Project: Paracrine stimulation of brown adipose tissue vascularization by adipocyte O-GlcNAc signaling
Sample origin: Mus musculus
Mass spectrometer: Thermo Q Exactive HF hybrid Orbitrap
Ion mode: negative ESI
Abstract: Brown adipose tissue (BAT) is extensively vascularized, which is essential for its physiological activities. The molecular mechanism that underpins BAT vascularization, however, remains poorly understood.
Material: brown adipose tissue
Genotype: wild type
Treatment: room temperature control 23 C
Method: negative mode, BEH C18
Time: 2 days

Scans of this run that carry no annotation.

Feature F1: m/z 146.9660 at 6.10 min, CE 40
61.9882 100%
73.1419 1%
74.8661 1%
76.4231 1%
91.3803 1%
101.4725 1%
125.6986 1%
131.3668 1%

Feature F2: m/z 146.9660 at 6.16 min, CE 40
60.0569 1%
61.9883 100%
122.8381 1%

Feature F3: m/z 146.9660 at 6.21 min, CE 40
61.9883 100%
118.9666 2%
123.9133 1%
144.0830 1%

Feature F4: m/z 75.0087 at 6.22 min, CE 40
59.3882 5%
61.3122 6%
65.9318 5%
70.6980 6%
75.0087 100%

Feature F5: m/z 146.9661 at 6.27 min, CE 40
61.9883 100%

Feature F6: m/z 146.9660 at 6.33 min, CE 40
61.9883 100%
63.0469 1%
66.0621 1%
90.8693 2%
92.0720 1%
124.0341 1%
146.9657 2%

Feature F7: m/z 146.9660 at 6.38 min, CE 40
51.0401 1%
61.9883 100%
81.0401 1%
109.9190 1%
110.9591 1%
125.8939 1%

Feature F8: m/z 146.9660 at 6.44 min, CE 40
61.9883 100%
81.9780 1%
126.0499 1%
141.0981 1%

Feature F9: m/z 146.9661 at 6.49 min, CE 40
55.6625 1%
56.7309 1%
61.9883 100%
70.1492 1%
130.0294 1%

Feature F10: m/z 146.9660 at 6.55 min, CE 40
53.2892 1%
53.4896 1%
56.4070 1%
57.6879 1%
61.9883 100%
73.7496 1%
78.7944 1%
87.2197 1%
96.5022 1%
109.5104 1%
109.7192 1%
116.2731 1%

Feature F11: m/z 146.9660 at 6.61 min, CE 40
61.9550 1%
61.9883 100%
104.9649 1%
110.1295 1%
115.9966 1%

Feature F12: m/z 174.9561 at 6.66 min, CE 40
51.0470 2%
62.0132 2%
118.9663 58%
146.9613 100%
148.9916 2%
155.1791 2%
174.9564 8%
